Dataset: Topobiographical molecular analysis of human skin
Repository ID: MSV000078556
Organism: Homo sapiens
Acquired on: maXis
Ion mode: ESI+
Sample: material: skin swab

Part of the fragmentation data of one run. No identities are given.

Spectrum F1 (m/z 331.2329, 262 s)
strong (>30%): 149.058 295.225 277.214 105.032 139.111
medium (5-30%): 201.109 113.095 296.228 203.125 278.215 293.208 165.126 150.061 157.120 294.211 155.103 111.043 183.135 275.197 297.227 132.054 147.114 184.140 185.115 99.077 149.092 311.219 167.106 191.104 259.211 129.053 204.129 271.228
weak (<5%): 121.099 249.228 244.085

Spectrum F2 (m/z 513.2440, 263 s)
strong (>30%): 133.085 177.110 146.091 124.080 155.097 102.066
medium (5-30%): 199.123 221.136 265.160 321.108 166.088 511.250 168.104 188.098 175.094 144.075 117.089 243.150 142.089 234.143 134.087 178.112 397.242 322.114 147.048 179.123 190.116 151.110 283.171 387.202 415.256 348.113 281.032 371.227 283.253 317.155

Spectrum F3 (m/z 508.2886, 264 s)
strong (>30%): 505.333 506.334 133.084
medium (5-30%): 471.252 177.109 155.094 102.066 124.078 146.092 199.120 371.233 401.211 175.096 227.126 329.162 111.042 491.278 129.049 209.117 213.111 453.247 232.128 333.076 190.125 178.995 198.113 142.051 182.033 304.119 385.194 419.224 493.273 505.237 144.075 195.102 219.121

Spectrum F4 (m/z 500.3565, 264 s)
strong (>30%): 483.349 175.131 233.172 291.217 117.089 484.352
medium (5-30%): 124.079 292.219 251.184 349.258 234.176 115.076 118.092 485.356 177.091 102.066 155.097 199.121 176.137 177.104 337.104 275.130 144.078 145.065 306.143 146.089 168.105 185.011 261.113 304.145
weak (<5%): 166.089 192.170 286.021 223.109 236.986 279.157

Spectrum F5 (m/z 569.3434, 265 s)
strong (>30%): 479.294 395.171 130.023 124.079 133.084 212.100 177.109 377.158
medium (5-30%): 480.300 221.134 102.067 396.167 219.085 179.001 243.149 337.186 155.098 339.188 309.188 567.365 567.400 378.170 551.357 144.039 393.156 567.316 131.027 204.764 247.105 393.211 535.313 126.088 351.927 371.227 201.105 392.190

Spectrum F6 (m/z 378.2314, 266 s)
strong (>30%): 143.105 144.110 271.147
medium (5-30%): 105.032 282.146 185.113 201.108 272.159 123.044 155.036 159.115 195.103 273.167 197.085 369.194 251.108 362.225 193.094 195.052 361.158 218.074 283.136 209.160 255.113 290.085 175.146 203.083 177.087 212.083 104.997 133.082 267.212 273.104 281.176 365.167 114.099

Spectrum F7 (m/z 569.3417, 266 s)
strong (>30%): 133.085 295.150 177.111 221.137 124.078 146.091 168.104 188.101 265.162 155.096
medium (5-30%): 199.125 243.150 296.150 144.081 395.172 459.265 210.117 309.186 190.117 189.042 201.110 102.065 199.092 374.109 245.130 377.160 236.122 469.239 396.172 479.299 166.089 237.140 235.794 117.090 201.084 207.050

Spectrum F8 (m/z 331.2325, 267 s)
strong (>30%): 149.058 105.031 295.224
medium (5-30%): 201.111 177.089 150.064 277.213 113.093 278.223 185.114 147.116 293.212 195.136 168.106 203.125 129.054 183.100 95.086 296.227 111.045 121.098 313.204 183.137
weak (<5%): 211.131 107.080 114.101 189.105 294.215 236.107 258.113

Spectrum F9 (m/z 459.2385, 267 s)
strong (>30%): 401.217 169.084 111.042 201.108 241.143
medium (5-30%): 133.086 387.189 273.165 425.247 101.058 135.078 457.199 203.137 363.164 281.086 258.116 129.054 149.060 303.187 402.212 177.111 288.197 313.112 333.195 443.260 109.101 119.083 149.113 183.095 242.207 255.155 362.656 127.071 173.095 319.143 329.151

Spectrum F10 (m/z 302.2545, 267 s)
strong (>30%): 266.246 267.249
medium (5-30%): 236.234 284.254 234.219 183.174 264.228 106.065 268.251 253.093
weak (<5%): 200.200 237.239 275.039 285.269

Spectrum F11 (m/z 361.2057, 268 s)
strong (>30%): 143.105 163.073 271.153
medium (5-30%): 105.031 201.110 144.107 164.076 272.152 343.209
weak (<5%): 113.093

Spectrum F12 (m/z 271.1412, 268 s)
strong (>30%): 201.111 123.115 135.122 195.144 164.057 109.103 202.111 137.130 235.180
medium (5-30%): 148.078 155.103 207.137 137.096 143.101 145.098 149.055 256.160 186.073 255.052 119.046 129.057 157.065 251.061 105.032 111.040

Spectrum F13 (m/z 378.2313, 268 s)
strong (>30%): 143.105 271.152
medium (5-30%): 201.110 272.155 185.112 144.109 343.210
weak (<5%): 202.116 177.088 113.095

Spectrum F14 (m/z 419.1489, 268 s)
strong (>30%): 105.032 385.219 195.096 386.223 185.117 255.067 417.185 271.151
medium (5-30%): 208.083 177.088 110.037 201.109 149.023 113.056 274.186 95.085 133.105 211.085 326.099 155.093 199.096 215.024 223.089 227.100 231.114 320.150 369.266 382.281 121.024 195.119 207.037 225.148 227.061 233.186 261.105 275.128

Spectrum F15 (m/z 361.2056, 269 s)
strong (>30%): 163.073
medium (5-30%): 105.031 164.077 143.106 271.150

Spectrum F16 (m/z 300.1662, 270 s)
strong (>30%): 163.073 103.075 105.032
medium (5-30%): 177.087 164.077 178.090 161.117 238.175 217.081 276.262 240.232 182.119 257.247 106.039 109.105 133.100 269.067 137.133 219.209 266.245 112.084 221.220 254.098 277.163 298.267 298.301 123.120 256.197
weak (<5%): 117.066 131.087 253.100 113.059 127.143 181.065 203.089 212.083

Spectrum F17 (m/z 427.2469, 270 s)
strong (>30%): 425.213
medium (5-30%): 377.274 234.084 329.140 244.082 395.275 91.052 185.098 293.183 105.028 208.086 397.666 401.051 196.092 239.110 273.166 320.113 345.146 92.052 204.090 226.030 245.085 253.081 306.029 125.055 131.085 149.095 163.079 171.076 172.086 201.175 213.170 241.153 320.177 356.158 356.203

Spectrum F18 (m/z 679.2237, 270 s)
strong (>30%): 365.134 337.103
medium (5-30%): 366.136 133.083 177.109 338.110 265.165 317.699 221.138 146.094 188.101 102.066 155.100 199.126 124.079 144.075 131.067 335.216 243.150 353.223 371.110 397.238 552.594
weak (<5%): 113.056 274.182 432.874 350.697 370.249 415.247 166.092 236.159 251.811 287.177 288.183 337.177 353.697

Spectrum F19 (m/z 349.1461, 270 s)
strong (>30%): 105.033 227.124 166.081 239.135 347.175 317.188 109.098 113.103 122.939 227.217 243.167 79.101 283.083 129.053 197.093 247.289 311.089 115.071 116.995 153.020 254.145 130.871 235.771 241.153 277.252 145.098 148.039 151.095 155.014 207.096 333.304 163.072 167.100 177.157 201.082 224.888

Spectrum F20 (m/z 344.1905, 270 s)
strong (>30%): 163.074 105.032
medium (5-30%): 164.078 147.101
weak (<5%): 106.035

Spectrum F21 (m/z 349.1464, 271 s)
strong (>30%): 347.200 177.089 227.125 201.111 113.059 267.066 297.114 124.048 154.090 269.959 218.089 299.164 195.140 282.097 107.080 133.082 141.091 158.051 192.140 226.091 276.178 151.094 171.875 220.099 243.170 331.242
medium (5-30%): 170.959 247.167 253.031 313.256 314.243 95.083 121.092 145.060 163.106 173.095

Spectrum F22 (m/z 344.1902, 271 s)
strong (>30%): 163.073 105.033
medium (5-30%): 164.077 177.089
weak (<5%): 106.035 147.100

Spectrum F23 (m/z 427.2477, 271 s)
strong (>30%): 425.212
medium (5-30%): 395.281 233.074 297.221 336.160 123.037 196.120 218.118 353.148 391.238 393.258 121.030 190.103 133.084 167.100 327.152 99.038 123.076 154.097 177.083 209.108 223.085 231.114 274.161 124.084 145.981 157.098 169.126 272.103 325.152 327.214 332.151 334.129 337.116 369.198 385.237

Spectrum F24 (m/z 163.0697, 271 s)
strong (>30%): 105.032 163.073
medium (5-30%): 106.034 147.033 141.983 143.103 96.996 102.923 104.058 139.006 138.061 115.076 138.983 139.979 153.991
weak (<5%): 119.079 136.069

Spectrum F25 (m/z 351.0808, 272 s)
strong (>30%): 177.089 105.032 349.194
medium (5-30%): 349.160 123.039 107.081 201.116 270.773 248.096 216.109 259.162 159.110 164.892 178.092 189.054 303.183 331.166 116.065 290.137 197.090 255.110 269.107 348.219 81.099 201.088 106.037 133.013 163.064 182.038 299.044 314.239 153.087 149.023 267.020 305.202
weak (<5%): 151.091

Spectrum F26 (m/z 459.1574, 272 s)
strong (>30%): 377.194 177.089 105.032
medium (5-30%): 378.196 265.081 337.139 137.033 111.043 247.070 379.202 183.100 178.092 195.104 266.081 201.110
weak (<5%): 155.043 267.153 173.124 233.072

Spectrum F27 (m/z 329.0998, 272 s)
strong (>30%): 149.058 177.089 105.031
medium (5-30%): 178.091 223.079 285.271 309.209 281.099 133.084 216.047 242.089 113.090 163.145 167.103 263.194
weak (<5%): 135.078 211.949 279.196 123.040 149.091 179.091 183.102 243.083 121.029 136.069 289.031 91.054 215.139 226.995 267.163 95.079 106.032 124.046 133.100 173.116 209.114

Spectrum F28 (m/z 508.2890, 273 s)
strong (>30%): 273.167 401.215 201.108 473.274 402.215
medium (5-30%): 111.041 419.221 129.053 474.274 491.281 101.058 177.110 124.080 133.083 291.178 317.133 420.221 102.066 146.090 274.169 297.176 475.279 267.150 202.115 255.154 505.311 276.244 319.192 446.724 219.121 155.095 348.193 395.066 469.329
weak (<5%): 188.113 359.144

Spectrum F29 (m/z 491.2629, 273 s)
strong (>30%): 401.214 273.168 201.110
medium (5-30%): 473.271 314.054 111.042 402.218 202.117 474.275 274.166 183.105 102.064 177.112 475.260 113.052 251.068 129.059 239.895 389.192 193.111 233.779 393.203 332.062 373.177 110.048 147.114 165.071 168.106 290.151 124.081 146.086 151.108 172.128 262.108 296.098 353.679

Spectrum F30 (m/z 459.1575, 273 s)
strong (>30%): 177.090 377.194
medium (5-30%): 105.032 378.198 337.137 265.080 111.042 201.112 137.034 178.094 247.072 425.249 275.098 283.151 184.102
weak (<5%): 106.035 129.056 133.087 135.052 379.190 159.113

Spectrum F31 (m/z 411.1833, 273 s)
strong (>30%): 217.081 193.084
medium (5-30%): 121.027 218.084 177.089 223.079 393.186 227.080
weak (<5%): 122.029 311.122 251.041

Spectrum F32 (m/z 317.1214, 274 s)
strong (>30%): 149.058 105.032
medium (5-30%): 150.061 177.088 297.061 219.124 315.175 208.073 201.062 123.048 170.045 221.091 257.254 259.171 155.108 220.125 185.128 244.210 232.104 238.048 256.225
weak (<5%): 215.104 228.114 136.082 209.194 151.061 205.975 209.117 221.138 263.242

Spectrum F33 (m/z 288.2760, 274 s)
strong (>30%): 286.292 209.128 271.186 200.128 241.230 163.072 277.070 245.124 240.231 153.096 273.136 109.100
medium (5-30%): 86.883 191.121 137.098 183.102 200.057 201.117 269.035 153.062 160.027 166.097 241.101 248.018 113.058 161.102 166.073 167.141 197.113 248.243 260.158 106.084 169.124 197.015 208.829 237.101

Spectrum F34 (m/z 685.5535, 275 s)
strong (>30%): 240.229 343.293 177.110 133.084
medium (5-30%): 241.234 146.091 243.149 344.298 117.091 124.079 190.117 221.134 232.125 161.115 265.160 168.105 365.277 191.067 102.066 490.136 155.099 188.104 183.172 199.122 245.139 219.122 123.115 212.129 263.142 381.239 233.066 278.163 147.100 327.194 397.063
weak (<5%): 315.187

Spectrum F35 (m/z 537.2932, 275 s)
strong (>30%): 124.079 105.031 221.136 133.084 117.089 177.109 215.175 199.126 233.785 102.065 111.042 155.099 265.161 337.104 232.125 347.177
medium (5-30%): 177.085 143.116 253.152 115.071 221.112 212.122 313.334 393.226 430.878 535.312 113.061 189.095 164.101 188.104 193.769 201.068 297.172 310.209 334.179 399.262

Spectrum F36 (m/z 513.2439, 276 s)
strong (>30%): 511.248
medium (5-30%): 321.110 177.111 146.092 124.081 133.085 147.046 487.128 403.216 266.997 256.961 285.007 105.034 269.071 304.760 115.056 143.065 165.081 253.127 403.300 212.132 221.138 263.087 371.225 398.217 480.921 164.104 190.100 204.983 293.207 299.078 330.045 373.081 494.802 106.041 155.092

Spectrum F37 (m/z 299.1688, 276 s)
strong (>30%): 257.243 177.089 258.245 240.226 105.032
medium (5-30%): 297.163 139.993 231.099 275.260 209.134 203.114 297.222 93.068 196.050 130.072 145.100 150.022 161.042 223.079 123.080 133.066 211.049 247.085 262.962 265.256 275.068 117.070 169.082 229.063 232.084 177.122 263.107 281.172 205.116 221.150 234.043

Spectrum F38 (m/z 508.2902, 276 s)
strong (>30%): 473.273 401.213 273.167
medium (5-30%): 201.111 102.066 111.044 474.273 133.083 399.194 271.155 472.260 101.058 506.227 193.102 286.067 287.141 402.219 297.882 440.305 471.258 166.086 221.135 128.084 328.671 329.157 175.086 188.100 473.347 155.100 202.109 275.171 129.056 145.010 161.009 265.165 324.098

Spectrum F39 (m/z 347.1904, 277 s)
strong (>30%): 129.089
medium (5-30%): 201.111 273.166 329.190 129.053 130.092 241.235 111.043 105.033
weak (<5%): 330.193 345.157

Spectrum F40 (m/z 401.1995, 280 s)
strong (>30%): 201.111 265.118
medium (5-30%): 111.044 202.111 101.057 137.096 273.169 255.155 183.100 399.311 129.053 205.131 365.190 116.059 130.058 195.138 217.089 399.225 117.070 229.086 246.065 91.052 151.076 256.159 258.122 329.161 207.132 267.153 274.166 203.118 384.118 199.108 206.132 347.221 159.113 171.099
